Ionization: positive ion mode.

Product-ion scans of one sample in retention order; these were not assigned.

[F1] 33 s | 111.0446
96.0084 | 13
111.0436 | 100

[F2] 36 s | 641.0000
175.0785 | 13
226.1270 | 13
243.9308 | 18
245.1059 | 15
261.0714 | 16
265.0808 | 17
266.9352 | 14
331.9350 | 22
352.0392 | 19
391.0605 | 13
413.8993 | 14
417.4873 | 16
417.9770 | 14
418.7047 | 15
430.9139 | 19
456.9862 | 13
487.9480 | 21
542.7621 | 13
544.9935 | 13
585.4871 | 13
592.0253 | 13
601.8878 | 21
601.9528 | 13
603.1095 | 14
622.0155 | 35
634.4301 | 19
639.2870 | 13
640.9999 | 100

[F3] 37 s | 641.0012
158.0812 | 24
164.0728 | 15
188.0175 | 13
221.0018 | 19
230.9835 | 26
274.1218 | 27
283.0583 | 18
283.9250 | 18
350.7991 | 14
350.9151 | 18
352.9706 | 26
357.0260 | 14
381.7723 | 14
398.8736 | 27
433.0077 | 27
441.4961 | 26
454.0629 | 19
539.3522 | 23
539.9672 | 23
567.7089 | 15
582.0007 | 14
602.0522 | 25
622.0253 | 30
629.0424 | 21
638.1613 | 16
638.2354 | 16
638.9788 | 21
641.0104 | 100

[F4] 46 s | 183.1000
86.0661 | 5
91.0217 | 7
95.0123 | 5
97.9698 | 3
113.9668 | 5
123.9435 | 4
124.9523 | 8
125.0421 | 4
125.0583 | 8
132.0739 | 4
141.9657 | 9
155.0360 | 6
159.0488 | 6
159.9692 | 7
161.0187 | 6
165.0504 | 6
165.0731 | 4
165.0914 | 11
168.0509 | 6
178.9884 | 5
179.9532 | 4
183.1000 | 100

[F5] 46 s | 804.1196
159.0262 | 5
181.0814 | 16
182.0816 | 4
183.0524 | 6
183.0991 | 100
277.9106 | 6
278.9930 | 5
301.0656 | 7
411.0260 | 5
411.1271 | 7
441.9971 | 5
443.8867 | 6
451.1190 | 7
530.9835 | 6
550.9105 | 7
602.0259 | 7
620.0202 | 6
622.0253 | 6
635.9638 | 4
638.0416 | 6
641.5609 | 4
644.0118 | 13
696.0045 | 4
711.0172 | 4
721.0231 | 6

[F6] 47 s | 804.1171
181.0837 | 14
183.0991 | 100
184.1019 | 5
405.9992 | 6
448.4397 | 5
472.9801 | 4
475.9724 | 5
491.8739 | 5
623.0351 | 4
638.0734 | 4
644.0068 | 18
646.0156 | 5

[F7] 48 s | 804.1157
181.0833 | 14
183.1003 | 100
184.1013 | 4
184.1198 | 5
185.0844 | 5
223.0300 | 4
380.0312 | 5
444.0026 | 4
478.4881 | 5
492.1555 | 6
494.4429 | 5
527.9538 | 4
529.4341 | 5
531.9694 | 4
566.1490 | 4
577.4644 | 4
581.7928 | 4
595.8735 | 5
606.1023 | 4
615.9824 | 5
622.0056 | 5
634.4882 | 4
644.0105 | 27
646.4598 | 4

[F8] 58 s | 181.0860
79.0515 | 6
84.9594 | 7
102.9700 | 8
121.0660 | 11
124.0529 | 6
125.0847 | 5
130.9650 | 6
131.9687 | 5
134.9436 | 8
137.0552 | 4
139.9611 | 8
141.9637 | 7
149.0200 | 9
152.0653 | 9
159.9672 | 14
167.0378 | 6
175.0085 | 9
177.0058 | 5
181.0841 | 100

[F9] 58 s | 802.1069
179.0681 | 7
180.0415 | 6
181.0534 | 10
181.0852 | 56
183.0991 | 100
184.1044 | 5
404.4807 | 6
408.8494 | 7
434.9492 | 5
456.7143 | 5
486.0967 | 6
491.8525 | 5
513.4645 | 8
534.9678 | 5
556.9192 | 6
588.7856 | 7
596.9521 | 6
622.0303 | 19
622.8339 | 6
626.4048 | 6
626.8950 | 5
644.0145 | 32
645.0098 | 5
648.6188 | 6
705.9869 | 7
706.9459 | 5
714.8735 | 7
756.4095 | 5

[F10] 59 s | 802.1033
181.0832 | 66
183.1012 | 100
201.1127 | 9
265.0697 | 8
297.9841 | 9
306.9243 | 6
352.8572 | 10
362.0262 | 7
366.9824 | 8
418.8838 | 6
420.3780 | 8
421.4156 | 6
450.2078 | 7
474.5157 | 10
474.7585 | 6
515.4695 | 9
551.7148 | 6
593.7634 | 7
596.4763 | 7
599.0421 | 7
622.0309 | 9
644.0051 | 29
645.0812 | 6
649.4154 | 8
661.5822 | 7
677.9825 | 8
694.9425 | 8
697.4207 | 11

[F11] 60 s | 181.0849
84.9550 | 5
98.9429 | 7
113.9647 | 5
115.9988 | 7
135.0828 | 4
137.0581 | 5
140.0236 | 8
141.9606 | 4
142.0668 | 4
143.9569 | 4
149.0575 | 4
159.9658 | 10
172.0942 | 7
177.0069 | 6
177.9782 | 6
178.9915 | 5
181.0834 | 100

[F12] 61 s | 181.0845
82.9784 | 7
84.9578 | 9
96.9670 | 10
102.9501 | 6
125.0250 | 7
125.0529 | 6
136.1173 | 8
141.9610 | 8
152.9654 | 8
157.9807 | 7
161.0253 | 6
165.0647 | 6
165.0890 | 10
167.0165 | 8
181.0834 | 100

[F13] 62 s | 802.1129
125.0979 | 6
166.0538 | 10
179.0733 | 7
181.0836 | 100
182.0891 | 24
183.0967 | 66
185.0781 | 7
226.0006 | 7
311.0465 | 8
365.0507 | 12
378.8011 | 7
395.4139 | 11
406.0045 | 7
434.4203 | 6
444.1797 | 7
451.5417 | 7
467.0674 | 7
471.0164 | 7
540.8221 | 8
577.9990 | 7
592.0411 | 7
618.8095 | 8
644.0086 | 40
645.0154 | 9
672.3191 | 10
687.6232 | 7
762.1067 | 9
782.8513 | 7

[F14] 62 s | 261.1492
84.0471 | 50
86.0977 | 73
115.0041 | 41
130.0477 | 36
132.0864 | 39
132.0997 | 37
133.1002 | 95
149.9585 | 48
156.9868 | 48
198.1185 | 48
214.9269 | 32
221.9292 | 39
221.9964 | 43
237.9455 | 34
244.1217 | 100
256.9595 | 32

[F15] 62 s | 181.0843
131.9739 | 7
141.9552 | 10
147.0497 | 9
152.9496 | 5
159.9683 | 21
170.0315 | 6
176.0220 | 6
181.0860 | 100

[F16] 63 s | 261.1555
82.9833 | 31
84.0429 | 100
86.0955 | 53
111.0424 | 47
131.0560 | 31
132.0757 | 29
132.1002 | 44
146.9975 | 55
169.0117 | 49
196.9877 | 67
215.9809 | 36
219.0213 | 38
228.0994 | 36
240.9446 | 42
243.8985 | 40
245.0323 | 55
254.9622 | 36

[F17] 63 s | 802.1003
132.9863 | 5
181.0831 | 100
182.0826 | 5
183.1005 | 49
185.1207 | 7
246.9848 | 4
267.9547 | 10
315.9810 | 8
328.8373 | 6
336.9456 | 8
437.0111 | 5
438.1156 | 6
511.9692 | 10
541.0327 | 7
561.8328 | 5
595.9904 | 6
599.4919 | 5
604.0531 | 5
622.0111 | 8
644.0080 | 28
645.5089 | 5
658.0504 | 5
686.2344 | 6
691.4256 | 5
716.4172 | 6
723.9921 | 6
737.0430 | 4
788.0575 | 5

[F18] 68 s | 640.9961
122.0706 | 67
170.9301 | 46
196.0087 | 51
226.9176 | 51
242.0997 | 62
243.9494 | 41
249.0390 | 62
284.9320 | 41
286.9396 | 44
287.0863 | 54
298.9527 | 59
307.9941 | 72
327.9089 | 77
473.0110 | 56
496.9706 | 72
517.9993 | 51
520.8546 | 67
521.8497 | 64
523.0013 | 69
602.0093 | 100
617.9599 | 87
622.0139 | 62
637.9884 | 62

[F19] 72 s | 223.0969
163.0733 | 8
179.9946 | 5
187.0667 | 7
204.1468 | 7
210.0264 | 10
210.1387 | 9
212.0021 | 8
217.0007 | 5
223.0941 | 100

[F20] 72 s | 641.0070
180.0572 | 15
231.0000 | 14
345.0585 | 15
352.9302 | 14
371.9895 | 11
441.0792 | 15
442.0283 | 12
455.9869 | 10
527.5275 | 19
529.0413 | 18
539.7180 | 19
542.0107 | 14
544.0341 | 12
562.0073 | 10
564.8711 | 10
603.0197 | 46
610.7073 | 12
623.0492 | 15
640.9998 | 100

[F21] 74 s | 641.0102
165.0280 | 23
185.9763 | 10
195.9008 | 12
207.9734 | 13
212.9121 | 9
287.9614 | 11
351.9654 | 11
356.8626 | 16
357.0964 | 10
373.9768 | 11
381.0032 | 11
392.9649 | 13
444.1437 | 14
448.0162 | 10
456.0436 | 9
538.0208 | 10
548.5546 | 18
553.9977 | 9
569.9232 | 10
592.2677 | 19
602.0157 | 38
603.0463 | 11
639.1728 | 11
641.0023 | 100

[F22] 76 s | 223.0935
160.0383 | 97
176.1465 | 67
176.9757 | 61
189.9845 | 73
193.0015 | 51
202.0604 | 100
213.0097 | 58

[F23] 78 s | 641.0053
283.1328 | 33
327.8875 | 40
329.0348 | 56
333.9885 | 44
334.9464 | 98
372.0275 | 37
375.9344 | 31
389.9579 | 40
393.9590 | 37
417.0834 | 100
455.9839 | 37
456.9937 | 33
458.9888 | 38
479.9677 | 48
480.5129 | 63
518.0096 | 33
522.0108 | 56
540.0020 | 67
555.0886 | 37
570.9046 | 42
602.0255 | 85
620.9423 | 77
631.7218 | 35

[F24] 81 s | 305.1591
137.0498 | 7
200.1448 | 10
223.0826 | 7
276.9341 | 8
289.0794 | 6
305.1580 | 100

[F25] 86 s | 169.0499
84.9599 | 6
109.0271 | 10
109.0629 | 10
111.0455 | 11
127.9854 | 9
139.9820 | 7
141.0531 | 6
144.9695 | 15
145.9901 | 9
151.1118 | 6
155.0464 | 6
169.0513 | 100

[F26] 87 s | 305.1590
88.0391 | 4
137.0592 | 13
173.0426 | 3
191.0322 | 4
203.0600 | 4
266.0818 | 5
275.0923 | 4
303.1300 | 5
305.1588 | 100

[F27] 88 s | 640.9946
208.0210 | 29
211.9054 | 14
212.9886 | 26
232.9243 | 25
241.0570 | 18
283.9389 | 23
318.9765 | 36
333.0563 | 23
379.0156 | 17
384.9646 | 31
420.4674 | 20
424.2420 | 25
446.9987 | 21
453.9885 | 15
467.0801 | 25
468.5533 | 22
471.9252 | 14
478.9455 | 17
514.8860 | 14
518.0084 | 30
543.1223 | 17
561.9822 | 15
591.5355 | 18
593.9566 | 22
602.0202 | 100
603.0150 | 26
617.9609 | 15
622.0376 | 15

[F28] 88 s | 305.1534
137.0642 | 100
140.0796 | 51
165.9551 | 56
211.0627 | 42
221.0709 | 33
245.0679 | 29
276.9912 | 38
281.1556 | 31
286.9192 | 45

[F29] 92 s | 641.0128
174.9171 | 14
243.9514 | 10
292.0046 | 12
314.9527 | 8
319.1457 | 8
328.9767 | 9
335.0392 | 10
342.9730 | 10
346.9791 | 8
359.0894 | 10
370.8686 | 8
383.1232 | 7
437.1223 | 16
453.7704 | 8
461.9513 | 9
471.8421 | 8
474.0291 | 12
476.9420 | 9
482.8925 | 10
517.9991 | 8
521.0678 | 10
561.8779 | 13
573.8966 | 14
584.1229 | 7
600.7615 | 8
602.0150 | 38
622.0295 | 12
641.0035 | 100

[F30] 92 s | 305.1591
111.1150 | 3
122.0453 | 6
134.0966 | 4
137.0615 | 22
145.9893 | 6
190.1258 | 4
230.1175 | 4
248.9768 | 5
281.9219 | 6
297.0128 | 6
305.1573 | 100

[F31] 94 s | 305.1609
127.0419 | 4
137.0592 | 9
138.0642 | 11
169.0624 | 5
217.1061 | 4
241.1050 | 3
243.0867 | 6
254.0836 | 5
259.0503 | 4
305.1564 | 100

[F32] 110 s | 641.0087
237.9505 | 57
246.9198 | 57
276.7340 | 63
277.0753 | 57
280.9684 | 50
300.9439 | 63
313.1034 | 57
336.9560 | 63
394.0204 | 74
412.7914 | 46
418.9920 | 63
426.8831 | 61
441.1418 | 67
445.1103 | 61
461.4961 | 57
478.5090 | 48
505.3083 | 59
511.1012 | 74
511.9663 | 54
518.4886 | 70
532.3894 | 61
553.0039 | 72
567.9033 | 59
579.9962 | 46
602.0251 | 98
602.0666 | 59
619.9339 | 48
641.0107 | 100

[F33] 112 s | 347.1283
125.0578 | 8
139.0353 | 8
152.1035 | 10
153.0548 | 18
154.0508 | 16
168.0045 | 9
176.0296 | 6
185.0495 | 8
185.0813 | 100
186.0913 | 23
195.0649 | 7
207.0528 | 11
221.0692 | 7
226.0928 | 8
264.8495 | 7
265.8976 | 6
330.4056 | 10

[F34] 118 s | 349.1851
120.9778 | 3
127.0374 | 5
139.0365 | 4
153.0572 | 19
154.0577 | 6
155.0333 | 4
185.0812 | 26
186.0827 | 5
203.0247 | 4
204.9050 | 6
209.0639 | 3
210.0855 | 4
223.1040 | 4
239.0519 | 3
247.0845 | 4
257.0333 | 4
261.0715 | 6
268.0659 | 5
311.0314 | 3
323.8484 | 3
328.8402 | 4
329.1340 | 5
349.1853 | 100

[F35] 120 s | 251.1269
115.0554 | 10
207.0799 | 4
209.0001 | 8
228.0685 | 7
251.1262 | 100

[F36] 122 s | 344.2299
81.0478 | 9
89.0574 | 13
131.0683 | 6
133.0689 | 7
133.0869 | 36
139.0374 | 7
154.0575 | 6
166.1628 | 7
170.0613 | 15
173.0292 | 10
175.0330 | 6
177.0935 | 6
177.1169 | 6
179.0190 | 5
185.0806 | 61
186.9253 | 6
218.0201 | 13
221.1379 | 6
222.0826 | 5
231.0499 | 7
239.0610 | 9
305.1084 | 11
327.1346 | 8
327.2010 | 100
328.2024 | 14
329.1205 | 7
329.2129 | 8
344.2296 | 16

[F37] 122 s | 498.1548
119.9642 | 36
167.0703 | 51
170.0595 | 38
185.0814 | 100
191.0175 | 44
200.9944 | 23
209.0819 | 25
210.0769 | 25
211.8550 | 26
251.1330 | 31
257.0632 | 35
257.1753 | 65
281.0916 | 35
284.9402 | 25
298.0363 | 26
307.0823 | 30
309.0464 | 36
317.0982 | 74
322.8422 | 44
335.0687 | 52
352.9989 | 25
366.0838 | 28
375.0022 | 36
414.9003 | 25
417.4170 | 25
468.1533 | 46
496.1602 | 65
498.1574 | 99

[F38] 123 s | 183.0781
75.0027 | 10
106.9643 | 7
109.9430 | 8
118.9373 | 5
131.9733 | 7
133.0609 | 5
147.0835 | 8
150.0563 | 9
158.9966 | 9
159.9718 | 11
161.0627 | 36
169.0479 | 8
177.9763 | 9
179.0702 | 6
183.0797 | 100

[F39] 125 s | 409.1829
163.0712 | 4
200.0922 | 4
204.0595 | 5
205.0237 | 5
240.0611 | 6
243.1764 | 4
261.0588 | 6
263.0589 | 3
271.0496 | 5
276.1407 | 5
277.9108 | 5
290.9374 | 4
293.0249 | 4
305.0363 | 6
344.9956 | 3
349.0190 | 3
349.0996 | 6
365.1505 | 18
384.1337 | 6
393.0149 | 4
393.9879 | 5
407.1278 | 4
407.1955 | 3
409.1850 | 100

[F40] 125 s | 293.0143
151.0680 | 7
155.0322 | 8
162.0683 | 9
167.1453 | 12
195.0540 | 6
218.0744 | 10
219.0136 | 7
222.0819 | 10
224.8492 | 9
243.0663 | 8
251.0905 | 7
251.1293 | 6
256.8846 | 7
257.2242 | 6
258.9169 | 6
265.9785 | 8
285.0834 | 7
289.0300 | 9
293.0172 | 100

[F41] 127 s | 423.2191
118.8993 | 5
158.0969 | 8
199.0311 | 6
223.8872 | 7
241.1429 | 9
243.0600 | 6
265.1103 | 12
265.9452 | 9
271.0360 | 7
282.9675 | 7
288.9295 | 7
291.0902 | 5
295.1953 | 6
303.9758 | 10
331.0728 | 8
340.1056 | 6
341.4215 | 7
346.7049 | 11
348.0945 | 8
356.9731 | 7
364.2126 | 7
371.0199 | 5
376.0071 | 11
377.0284 | 10
387.1064 | 7
404.2002 | 6
414.3307 | 5
423.2246 | 100

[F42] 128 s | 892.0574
156.0139 | 18
265.9399 | 5
271.0323 | 36
272.0331 | 13
273.0292 | 13
327.0796 | 5
441.0366 | 4
457.9863 | 5
477.9910 | 5
517.4772 | 4
540.0000 | 11
622.0280 | 100
623.0300 | 16
628.7124 | 4
704.9534 | 5

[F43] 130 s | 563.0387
167.0773 | 4
271.0311 | 7
273.0295 | 5
293.0153 | 100
293.1373 | 6
294.0172 | 20
295.0189 | 9
311.0247 | 12
313.0219 | 5
382.0149 | 4

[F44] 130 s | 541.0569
109.0500 | 4
156.0096 | 22
270.1445 | 5
270.8547 | 5
271.0329 | 100
272.0296 | 10
273.0228 | 17
341.1474 | 5
345.0068 | 6
374.0059 | 5
380.1483 | 5
406.1811 | 5
445.4878 | 4

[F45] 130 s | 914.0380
133.0636 | 8
293.0137 | 100
293.0604 | 8
294.0212 | 7
295.0065 | 15
313.0229 | 6
324.9575 | 6
400.4591 | 8
409.1683 | 7
468.3596 | 9
484.0879 | 7
494.3625 | 7
509.9517 | 6
514.4718 | 7
555.9708 | 7
570.6856 | 7
579.9919 | 6
601.0030 | 6
637.1198 | 9
643.9981 | 17
667.2114 | 6
696.3665 | 9
736.9401 | 6
739.9551 | 7
767.3780 | 7
777.3909 | 6
800.0759 | 7
904.5208 | 6

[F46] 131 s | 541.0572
156.0114 | 36
158.0065 | 5
269.1367 | 6
271.0326 | 100
272.0359 | 6
273.0295 | 13
348.0910 | 6

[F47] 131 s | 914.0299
156.0089 | 9
271.0353 | 10
273.0267 | 9
293.0160 | 100
294.0154 | 21
295.0089 | 6
295.9995 | 6
311.0232 | 10
334.0475 | 6
379.1322 | 7
402.0825 | 6
455.9139 | 6
485.9473 | 7
487.9512 | 6
529.0099 | 9
574.9095 | 8
579.2833 | 7
602.0217 | 11
614.4036 | 8
622.0256 | 8
643.9897 | 10
672.0811 | 7
696.5412 | 10
738.8843 | 6
814.1454 | 6
825.1057 | 8
829.6332 | 11
857.8653 | 7

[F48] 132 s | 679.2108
83.0484 | 6
132.1004 | 6
147.1143 | 5
169.1032 | 6
241.0597 | 6
254.0285 | 8
281.0939 | 6
291.1176 | 8
292.1241 | 5
296.0376 | 7
341.1232 | 7
349.0997 | 7
363.0132 | 5
369.2131 | 10
370.9656 | 7
374.1639 | 7
408.2733 | 8
409.1850 | 100
410.1890 | 39
411.2131 | 5
451.2762 | 5
494.7310 | 6
509.0641 | 6
525.0705 | 7
547.9888 | 6
569.1840 | 5
574.1387 | 7
612.3788 | 7

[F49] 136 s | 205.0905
99.9321 | 4
119.0098 | 3
148.0565 | 4
149.0106 | 3
161.0645 | 10
163.0290 | 6
181.0383 | 7
182.9770 | 4
183.0730 | 5
184.0356 | 4
187.0982 | 4
191.0071 | 4
191.0259 | 6
205.0922 | 100

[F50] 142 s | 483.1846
132.9887 | 4
138.0567 | 4
150.0759 | 6
198.0687 | 3
198.9884 | 4
234.1150 | 5
253.0817 | 4
278.1161 | 3
278.2520 | 4
295.0233 | 4
305.1319 | 3
309.1230 | 5
316.9854 | 3
329.1158 | 4
374.0724 | 5
385.0437 | 3
389.0085 | 4
410.0196 | 4
452.1421 | 3
464.6979 | 3
480.6909 | 6
480.8110 | 3
481.2007 | 8
481.3168 | 4
483.1874 | 100

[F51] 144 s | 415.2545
87.0420 | 5
89.0585 | 88
133.0873 | 100
134.0467 | 4
134.0897 | 6
160.1129 | 4
177.1129 | 53
194.9424 | 4
202.1055 | 5
221.1354 | 14
265.1635 | 7
266.1691 | 4
283.1789 | 7
301.0303 | 4
371.2261 | 7
374.1785 | 5
415.2560 | 85
